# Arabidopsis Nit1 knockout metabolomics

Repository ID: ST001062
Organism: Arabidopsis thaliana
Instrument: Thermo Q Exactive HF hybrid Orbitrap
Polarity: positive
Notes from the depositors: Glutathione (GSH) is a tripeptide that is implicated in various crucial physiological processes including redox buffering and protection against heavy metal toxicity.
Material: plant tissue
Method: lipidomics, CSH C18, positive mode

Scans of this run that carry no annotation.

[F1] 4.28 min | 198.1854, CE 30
[198.1857, 1000] [97.1011, 6]

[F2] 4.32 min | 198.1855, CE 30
[198.1856, 1000]

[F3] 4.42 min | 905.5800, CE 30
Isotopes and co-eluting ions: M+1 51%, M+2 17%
[905.5800, 1000] [626.2739, 774]
[567.2607, 627] [627.2814, 557]
[493.2234, 158] [286.9904, 135]
[549.2505, 124] [609.2718, 114]
[593.2388, 78] [594.2470, 64]

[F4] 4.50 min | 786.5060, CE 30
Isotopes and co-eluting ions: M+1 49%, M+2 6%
[508.2083, 1000] [420.1924, 148]
[448.1873, 114] [476.1819, 108]
[480.2133, 80] [601.5207, 61]
[472.1881, 59]

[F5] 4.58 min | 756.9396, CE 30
[184.0736, 1000] [86.0966, 116]
[125.0000, 56]

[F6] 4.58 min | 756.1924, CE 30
[184.0737, 1000] [86.0966, 78]
[125.0001, 40]

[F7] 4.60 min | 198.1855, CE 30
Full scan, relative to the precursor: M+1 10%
[198.1856, 1000] [83.0858, 7]
[97.1013, 6]

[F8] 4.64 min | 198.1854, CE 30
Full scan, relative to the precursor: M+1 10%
[198.1856, 1000] [83.0856, 9]
[97.1013, 6]

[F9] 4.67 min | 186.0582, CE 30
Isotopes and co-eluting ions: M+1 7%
[186.0583, 1000] [106.0652, 61]
[168.0475, 21] [93.0574, 9]

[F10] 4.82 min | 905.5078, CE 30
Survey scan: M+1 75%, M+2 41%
[569.2037, 1000] [629.2249, 268]
[597.1984, 151] [628.2170, 120]
[541.2092, 104] [495.1656, 54]
[496.1741, 38] [601.2307, 32]

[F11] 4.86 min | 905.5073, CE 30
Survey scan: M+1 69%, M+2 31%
[569.2037, 1000] [629.2249, 261]
[597.1988, 161] [628.2170, 125]
[541.2100, 105] [495.1668, 43]
[627.2668, 35] [496.1736, 35]
[626.2679, 33]

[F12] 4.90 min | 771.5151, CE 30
[195.0031, 1000] [184.0736, 996]
[771.5121, 203] [185.0770, 126]
[577.5197, 104] [86.0965, 91]
[124.9999, 49] [599.5012, 48]
[95.0856, 42] [176.9925, 33]

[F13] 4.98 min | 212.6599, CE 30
[141.0010, 1000] [95.0493, 726]
[132.4438, 720] [98.4796, 694]
[87.3709, 680] [94.5097, 646]
[116.3191, 635] [70.4816, 606]

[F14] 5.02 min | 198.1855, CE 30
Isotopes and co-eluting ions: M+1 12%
[198.1855, 1000] [83.0857, 8]

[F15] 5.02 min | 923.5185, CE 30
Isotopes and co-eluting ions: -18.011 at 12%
[627.2093, 1000] [645.2195, 822]
[567.1882, 603] [613.1936, 460]
[539.1937, 220] [585.1987, 217]
[599.2139, 153] [522.1526, 91]
[644.2111, 84] [551.1934, 64]

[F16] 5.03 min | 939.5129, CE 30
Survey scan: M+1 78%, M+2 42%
[574.2065, 1000] [661.2126, 555]
[643.2041, 314] [557.2037, 221]
[617.2251, 216] [530.2170, 170]
[615.2093, 158] [616.2170, 151]
[539.1930, 120] [501.1745, 113]

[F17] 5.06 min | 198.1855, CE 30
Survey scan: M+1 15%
[198.1856, 1000] [83.0858, 8]

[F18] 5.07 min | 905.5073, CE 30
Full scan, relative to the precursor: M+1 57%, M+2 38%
[627.2091, 1000] [567.1880, 849]
[522.1528, 132] [585.1982, 80]
[521.1824, 69] [539.1934, 57]
[495.1652, 50] [595.1799, 45]
[525.1779, 36] [551.1934, 31]

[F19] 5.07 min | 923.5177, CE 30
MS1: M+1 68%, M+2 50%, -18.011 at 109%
[627.2094, 1000] [567.1882, 761]
[645.2197, 347] [539.1934, 192]
[585.1982, 135] [595.1829, 128]
[522.1523, 106] [613.1938, 105]
[521.1827, 69] [599.2143, 68]

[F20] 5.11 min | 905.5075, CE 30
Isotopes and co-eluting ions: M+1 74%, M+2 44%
[627.2089, 1000] [567.1881, 759]
[569.2037, 173] [522.1541, 120]
[585.1994, 89] [495.1648, 65]
[629.2236, 64] [521.1815, 60]
[539.1944, 51] [628.2171, 51]

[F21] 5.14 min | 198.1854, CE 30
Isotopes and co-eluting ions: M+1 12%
[198.1855, 1000] [83.0859, 8]
[97.1012, 6]

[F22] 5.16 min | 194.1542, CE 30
[194.1541, 1000] [135.0443, 31]
[104.0707, 16] [98.0601, 11]
[129.0729, 9]

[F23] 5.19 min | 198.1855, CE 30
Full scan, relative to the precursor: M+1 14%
[198.1855, 1000] [83.0854, 6]
[97.1009, 5]

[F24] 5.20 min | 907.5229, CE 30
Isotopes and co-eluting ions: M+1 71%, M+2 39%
[569.2033, 1000] [629.2243, 212]
[597.1984, 131] [541.2088, 115]
[628.2165, 114] [495.1654, 67]
[496.1733, 47] [441.1924, 37]
[469.1871, 33]

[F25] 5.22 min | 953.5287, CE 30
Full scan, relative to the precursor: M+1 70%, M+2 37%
[588.2223, 1000] [675.2307, 287]
[615.2093, 231] [643.2042, 135]
[483.1664, 121] [560.2275, 119]
[587.2145, 109] [455.1720, 97]
[515.1932, 93] [539.1937, 78]

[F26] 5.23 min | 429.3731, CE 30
[165.0911, 1000] [429.3729, 724]
[163.1119, 202] [205.1226, 128]
[191.1068, 113] [177.0910, 111]
[149.0962, 89] [219.1383, 79]
[71.0857, 72] [175.1119, 60]

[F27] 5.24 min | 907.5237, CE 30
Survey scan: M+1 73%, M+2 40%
[569.2036, 1000] [629.2247, 249]
[597.1987, 140] [628.2168, 128]
[541.2094, 102] [495.1654, 59]
[496.1743, 41] [601.2296, 33]

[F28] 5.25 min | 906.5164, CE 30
[628.2170, 1000] [495.1667, 505]
[569.2038, 129] [906.5145, 121]
[596.1907, 84] [481.1885, 63]
[568.1923, 34] [527.1933, 33]

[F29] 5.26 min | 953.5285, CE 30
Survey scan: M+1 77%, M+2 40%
[588.2224, 1000] [615.2094, 297]
[643.2042, 258] [675.2308, 250]
[587.2150, 117] [560.2275, 112]
[539.1937, 93] [483.1662, 87]
[515.1935, 80] [455.1717, 74]

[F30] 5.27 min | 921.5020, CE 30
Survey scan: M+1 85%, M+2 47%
[643.2041, 1000] [615.2094, 389]
[539.1933, 224] [527.1565, 105]

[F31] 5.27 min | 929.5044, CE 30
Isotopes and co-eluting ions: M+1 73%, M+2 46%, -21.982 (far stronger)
[575.1912, 1000] [574.1832, 932]
[651.2073, 809] [929.5045, 462]
[591.1857, 411] [619.1799, 155]
[650.1995, 112] [577.1705, 107]
[618.1743, 58] [606.2084, 31]

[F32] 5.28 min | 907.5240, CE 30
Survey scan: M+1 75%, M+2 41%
[569.2037, 1000] [629.2249, 326]
[597.1987, 155] [541.2092, 129]
[628.2173, 123] [495.1658, 53]
[496.1738, 45] [601.2310, 35]
[441.1925, 31]

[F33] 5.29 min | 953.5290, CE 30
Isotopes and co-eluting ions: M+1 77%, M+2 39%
[643.2041, 1000] [588.2222, 458]
[615.2094, 349] [675.2306, 328]
[557.2037, 146] [539.1933, 142]
[527.1540, 74] [587.2142, 64]
[560.2272, 59] [647.2357, 54]

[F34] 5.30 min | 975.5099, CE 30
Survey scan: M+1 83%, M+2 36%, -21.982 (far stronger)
[665.1864, 1000] [593.2018, 898]
[637.1915, 515] [696.2048, 201]
[697.2130, 173] [561.1752, 161]
[539.1936, 157] [915.4894, 111]
[609.1978, 66] [621.1964, 63]

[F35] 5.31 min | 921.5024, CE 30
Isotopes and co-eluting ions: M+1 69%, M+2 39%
[643.2040, 1000] [615.2093, 396]
[539.1933, 234] [527.1565, 112]

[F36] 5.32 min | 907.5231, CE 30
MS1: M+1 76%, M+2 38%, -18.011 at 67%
[569.2037, 1000] [629.2247, 320]
[597.1987, 158] [628.2162, 122]
[541.2092, 115] [495.1653, 63]
[496.1741, 48] [441.1935, 35]
[601.2300, 33] [889.5733, 32]

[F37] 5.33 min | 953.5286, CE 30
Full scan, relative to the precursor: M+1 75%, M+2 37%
[643.2042, 1000] [588.2225, 480]
[615.2094, 409] [675.2306, 372]
[539.1938, 213] [557.2040, 139]
[527.1521, 93] [587.2148, 89]
[560.2279, 72] [953.5168, 63]

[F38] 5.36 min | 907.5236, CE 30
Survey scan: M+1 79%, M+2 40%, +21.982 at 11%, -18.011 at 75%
[569.2038, 1000] [629.2249, 261]
[628.2166, 156] [597.1984, 130]
[541.2090, 130] [495.1655, 62]
[601.2307, 39] [496.1741, 38]
[553.2195, 38]

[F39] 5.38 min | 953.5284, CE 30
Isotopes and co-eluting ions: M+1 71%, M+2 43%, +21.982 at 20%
[675.2308, 1000] [643.2045, 850]
[615.2092, 451] [657.2200, 451]
[539.1954, 343] [588.2213, 289]
[532.2322, 233] [587.2148, 231]
[555.1882, 211] [557.2048, 188]

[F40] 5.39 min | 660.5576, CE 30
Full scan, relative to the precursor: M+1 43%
[219.2188, 1000] [79.7894, 486]
[178.8675, 482] [190.6281, 459]
[153.6151, 436]

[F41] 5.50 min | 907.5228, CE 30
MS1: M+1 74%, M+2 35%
[569.2036, 1000] [629.2248, 383]
[628.2169, 294] [541.2090, 276]
[495.1662, 163] [441.1926, 60]
[496.1736, 59] [601.2302, 58]
[819.5068, 57] [600.2221, 51]

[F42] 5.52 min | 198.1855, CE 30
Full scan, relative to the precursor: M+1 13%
[198.1855, 1000] [83.0857, 10]
[97.1013, 5]

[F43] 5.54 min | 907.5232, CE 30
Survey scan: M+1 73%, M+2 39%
[569.2036, 1000] [629.2246, 452]
[628.2169, 358] [541.2090, 264]
[495.1663, 118] [601.2301, 67]
[819.5076, 63] [600.2222, 50]
[496.1736, 48] [467.1712, 39]

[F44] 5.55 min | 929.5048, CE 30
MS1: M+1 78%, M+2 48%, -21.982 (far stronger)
[651.2071, 1000] [574.1832, 908]
[650.1992, 478] [577.1696, 237]
[901.5101, 183] [591.1856, 146]
[575.1911, 145] [606.2073, 92]
[635.1720, 43] [546.1904, 43]

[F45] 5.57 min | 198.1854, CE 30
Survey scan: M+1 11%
[198.1855, 1000] [83.0857, 8]

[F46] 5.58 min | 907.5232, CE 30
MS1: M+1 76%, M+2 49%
[569.2036, 1000] [629.2247, 384]
[628.2167, 336] [541.2088, 261]
[495.1660, 124] [819.5062, 62]
[601.2299, 60] [600.2219, 55]
[889.5765, 51] [496.1738, 46]

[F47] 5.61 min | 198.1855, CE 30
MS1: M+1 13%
[198.1856, 1000] [83.0856, 6]

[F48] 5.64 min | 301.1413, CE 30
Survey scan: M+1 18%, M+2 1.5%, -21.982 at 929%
[301.1424, 1000] [106.0650, 7]

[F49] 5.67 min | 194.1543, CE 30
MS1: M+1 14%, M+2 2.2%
[194.1542, 1000] [104.0709, 31]
[135.0441, 26] [98.0602, 15]
[129.0731, 14]

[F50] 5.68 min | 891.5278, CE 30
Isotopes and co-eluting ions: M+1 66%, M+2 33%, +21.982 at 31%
[555.2245, 1000] [615.2446, 341]
[614.2379, 262] [481.1874, 131]
[583.2195, 115] [482.1939, 88]
[455.2083, 67] [582.2108, 30]

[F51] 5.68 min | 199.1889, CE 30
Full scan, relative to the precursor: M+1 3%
[199.1889, 1000] [74.0966, 14]
[100.0756, 7]

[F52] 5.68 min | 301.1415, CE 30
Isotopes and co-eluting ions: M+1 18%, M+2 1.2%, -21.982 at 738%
[301.1424, 1000] [283.1371, 7]

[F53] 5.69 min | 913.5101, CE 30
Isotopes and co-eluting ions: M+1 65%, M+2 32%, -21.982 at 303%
[560.2040, 1000] [561.2117, 936]
[637.2281, 529] [913.5097, 502]
[577.2064, 300] [563.1912, 113]
[636.2194, 106] [604.1929, 63]
[605.2001, 47] [592.2288, 32]

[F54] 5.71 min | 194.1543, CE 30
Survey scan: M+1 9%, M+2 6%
[194.1541, 1000] [135.0442, 35]
[104.0708, 27] [129.0732, 13]
[98.0602, 11]

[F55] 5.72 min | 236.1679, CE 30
[104.0708, 1000] [236.1680, 470]
[219.0476, 306] [171.1202, 218]
[133.1042, 129] [135.0835, 92]
[141.0004, 78] [143.0888, 48]

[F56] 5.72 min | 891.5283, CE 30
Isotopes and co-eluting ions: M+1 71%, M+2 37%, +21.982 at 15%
[555.2245, 1000] [615.2448, 374]
[614.2379, 265] [583.2192, 134]
[481.1874, 111] [482.1941, 82]
[455.2083, 59]

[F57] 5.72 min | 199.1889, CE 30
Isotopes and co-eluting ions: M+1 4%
[199.1889, 1000] [74.0965, 15]
[100.0757, 8]

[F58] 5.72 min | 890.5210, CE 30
[614.2380, 1000] [481.1879, 448]
[582.2123, 49] [555.2252, 47]

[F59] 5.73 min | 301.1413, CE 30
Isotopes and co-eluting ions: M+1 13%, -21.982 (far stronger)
[301.1426, 1000]

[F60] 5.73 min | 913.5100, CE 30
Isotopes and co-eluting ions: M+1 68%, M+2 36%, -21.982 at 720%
[560.2040, 1000] [561.2114, 940]
[913.5089, 659] [637.2278, 659]
[577.2068, 310] [636.2194, 121]
[563.1920, 104] [604.1930, 84]
[605.2009, 64] [592.2310, 42]

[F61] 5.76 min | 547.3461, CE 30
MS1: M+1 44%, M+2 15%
[547.3458, 1000] [375.1476, 558]
[307.0850, 548] [291.0900, 414]
[359.1529, 302] [391.1429, 239]
[239.0230, 112] [255.0171, 87]
[223.0277, 80] [257.0333, 78]

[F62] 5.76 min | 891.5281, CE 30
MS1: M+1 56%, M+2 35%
[555.2246, 1000] [615.2447, 357]
[614.2377, 257] [481.1875, 128]
[583.2191, 115] [482.1942, 81]
[455.2087, 64] [582.2119, 33]

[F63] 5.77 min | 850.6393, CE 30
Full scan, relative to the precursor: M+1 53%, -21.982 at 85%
[850.6385, 1000] [184.0736, 21]
[500.3193, 15] [670.5801, 9]
[439.2221, 6] [688.5860, 5]

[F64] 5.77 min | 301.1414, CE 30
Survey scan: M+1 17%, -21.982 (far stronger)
[301.1428, 1000] [283.1346, 6]

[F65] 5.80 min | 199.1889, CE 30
[199.1890, 1000] [74.0967, 19]
[100.0757, 8]

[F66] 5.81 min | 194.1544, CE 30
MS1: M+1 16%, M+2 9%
[194.1542, 1000] [104.0708, 29]
[135.0439, 26] [98.0601, 13]
[129.0729, 12]

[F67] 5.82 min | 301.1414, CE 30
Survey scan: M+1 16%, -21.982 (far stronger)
[301.1427, 1000] [106.0653, 13]

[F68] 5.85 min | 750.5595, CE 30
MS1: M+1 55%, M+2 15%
[88.1122, 1000]

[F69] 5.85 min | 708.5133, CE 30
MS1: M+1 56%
[495.2661, 1000] [663.4542, 671]
[607.3910, 583] [551.3288, 567]
[439.2034, 464] [383.1407, 168]
[327.0784, 32]

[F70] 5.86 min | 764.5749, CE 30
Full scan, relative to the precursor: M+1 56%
[102.1279, 1000]

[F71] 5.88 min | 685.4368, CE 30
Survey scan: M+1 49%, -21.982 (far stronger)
[685.4366, 1000] [670.4139, 6]

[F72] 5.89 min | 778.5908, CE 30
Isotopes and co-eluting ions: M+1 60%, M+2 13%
[116.1435, 1000] [74.0966, 65]

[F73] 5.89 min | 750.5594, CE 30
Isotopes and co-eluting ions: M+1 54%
[88.1122, 1000]

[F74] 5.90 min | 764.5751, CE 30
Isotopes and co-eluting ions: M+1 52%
[102.1279, 1000]

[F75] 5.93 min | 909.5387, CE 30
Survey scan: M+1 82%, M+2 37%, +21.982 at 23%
[613.2299, 1000] [553.2089, 687]
[508.1737, 160] [631.2391, 121]
[630.2327, 117] [599.2139, 117]
[571.2184, 109] [585.2351, 98]
[525.2142, 96] [581.2031, 90]

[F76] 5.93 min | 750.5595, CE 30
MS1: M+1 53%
[88.1122, 1000]

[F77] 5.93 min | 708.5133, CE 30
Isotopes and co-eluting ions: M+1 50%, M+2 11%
[495.2663, 1000] [663.4545, 713]
[607.3917, 618] [551.3290, 600]
[439.2035, 437] [383.1407, 145]

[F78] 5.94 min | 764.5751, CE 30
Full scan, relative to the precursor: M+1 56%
[102.1279, 1000]

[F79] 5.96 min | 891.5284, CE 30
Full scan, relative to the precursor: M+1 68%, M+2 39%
[613.2298, 1000] [553.2088, 959]
[508.1736, 262] [481.1866, 87]
[581.2037, 75] [507.2031, 69]
[525.2138, 50] [537.2136, 41]
[571.2192, 38] [535.1987, 33]

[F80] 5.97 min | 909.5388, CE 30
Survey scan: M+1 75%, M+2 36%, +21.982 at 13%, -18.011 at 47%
[613.2299, 1000] [553.2089, 581]
[508.1742, 129] [581.2031, 68]
[631.2381, 64] [571.2178, 56]
[630.2319, 52] [525.2143, 41]
[481.1866, 41] [507.2034, 36]

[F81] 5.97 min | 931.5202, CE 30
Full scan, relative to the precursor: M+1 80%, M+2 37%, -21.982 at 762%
[635.2120, 1000] [652.2147, 440]
[653.2223, 321] [931.5199, 242]
[579.1855, 215] [593.2011, 212]
[559.1961, 179] [575.1906, 132]
[535.1954, 101] [536.2035, 79]

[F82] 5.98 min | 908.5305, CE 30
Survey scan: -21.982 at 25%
[630.2324, 1000] [570.2114, 550]
[571.2194, 420] [525.2147, 386]
[580.1959, 354] [497.1822, 286]
[629.2256, 159] [543.2246, 148]
[506.1958, 125] [908.5308, 108]

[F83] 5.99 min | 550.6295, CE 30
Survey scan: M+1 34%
[550.6288, 1000] [298.3467, 28]
[137.6502, 12]

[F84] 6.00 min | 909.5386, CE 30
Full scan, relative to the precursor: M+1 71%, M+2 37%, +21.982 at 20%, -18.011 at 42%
[613.2302, 1000] [553.2091, 555]
[508.1740, 117] [581.2036, 68]
[631.2366, 60] [571.2185, 59]
[630.2328, 48] [525.2144, 38]
[481.1868, 37]

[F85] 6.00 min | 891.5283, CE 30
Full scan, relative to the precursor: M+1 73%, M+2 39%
[613.2300, 1000] [553.2089, 522]
[555.2245, 119] [508.1739, 108]
[614.2377, 103] [481.1875, 67]
[581.2041, 57] [615.2440, 49]

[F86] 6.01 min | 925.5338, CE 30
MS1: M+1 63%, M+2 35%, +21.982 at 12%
[560.2271, 1000] [629.2247, 326]
[543.2244, 228] [516.2372, 161]
[602.2377, 161] [487.1982, 157]
[647.2338, 142] [525.2136, 136]
[601.2297, 119] [838.5248, 98]

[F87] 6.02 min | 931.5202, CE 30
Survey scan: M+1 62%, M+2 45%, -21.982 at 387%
[635.2122, 1000] [565.2460, 710]
[653.2515, 540] [652.2138, 404]
[593.2007, 299] [931.5240, 282]
[566.2525, 279] [579.1862, 271]
[559.1954, 198] [575.1887, 187]

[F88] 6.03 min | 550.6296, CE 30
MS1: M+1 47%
[550.6289, 1000] [298.3474, 25]

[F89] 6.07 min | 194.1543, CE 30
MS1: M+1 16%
[194.1542, 1000] [104.0708, 44]
[135.0442, 32] [129.0733, 17]
[98.0602, 12]

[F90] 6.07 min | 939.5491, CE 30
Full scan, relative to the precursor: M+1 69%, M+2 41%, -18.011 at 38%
[643.2404, 1000] [583.2194, 288]
[523.1602, 133] [601.2290, 70]
[538.1849, 65] [661.2484, 61]
[611.2139, 45] [660.2418, 42]
[511.1988, 38] [568.1961, 33]

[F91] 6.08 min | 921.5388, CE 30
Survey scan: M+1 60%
[643.2405, 1000] [583.2190, 286]
[523.1598, 138] [538.1848, 58]
[511.1996, 39] [568.1954, 38]
[601.2280, 33] [611.2163, 32]

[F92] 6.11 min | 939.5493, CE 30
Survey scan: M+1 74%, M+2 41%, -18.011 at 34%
[643.2405, 1000] [583.2193, 511]
[523.1604, 104] [601.2289, 75]
[611.2141, 71] [661.2458, 71]
[538.1848, 68] [568.1942, 55]
[555.2255, 39] [511.1984, 37]

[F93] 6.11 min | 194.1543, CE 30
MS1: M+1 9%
[194.1541, 1000] [104.0708, 34]
[135.0444, 29] [129.0729, 17]
[98.0603, 12]

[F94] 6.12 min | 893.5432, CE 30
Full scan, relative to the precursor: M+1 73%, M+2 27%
[555.2242, 1000] [615.2446, 316]
[614.2374, 247] [481.1872, 124]
[583.2189, 111] [482.1941, 79]
[455.2080, 65]

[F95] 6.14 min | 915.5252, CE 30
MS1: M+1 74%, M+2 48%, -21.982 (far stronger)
[560.2037, 1000] [561.2114, 903]
[637.2278, 555] [915.5250, 503]
[577.2061, 305] [636.2203, 103]
[563.1909, 96] [604.1920, 59]
[605.2006, 56] [592.2328, 32]

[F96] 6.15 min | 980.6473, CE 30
[555.2247, 1000] [615.2458, 433]
[614.2377, 250] [583.2200, 124]
[893.5422, 112] [481.1870, 104]
[482.1950, 49] [455.2079, 43]
[582.2115, 37]

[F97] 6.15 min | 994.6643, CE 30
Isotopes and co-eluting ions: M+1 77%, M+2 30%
[555.2245, 1000] [102.1278, 682]
[615.2456, 434] [614.2379, 267]
[583.2206, 126] [893.5433, 110]
[481.1878, 78] [455.2074, 32]
[582.2186, 32]

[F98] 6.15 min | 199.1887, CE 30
[199.1888, 1000] [74.0965, 15]
[100.0759, 5]

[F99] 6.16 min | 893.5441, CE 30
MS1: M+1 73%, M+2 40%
[555.2244, 1000] [615.2447, 551]
[614.2375, 294] [583.2192, 151]
[481.1872, 123] [482.1937, 87]
[455.2083, 64] [893.5427, 42]
[582.2107, 32]

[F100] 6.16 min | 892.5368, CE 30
[614.2377, 1000] [481.1875, 342]
[582.2110, 42] [555.2242, 41]
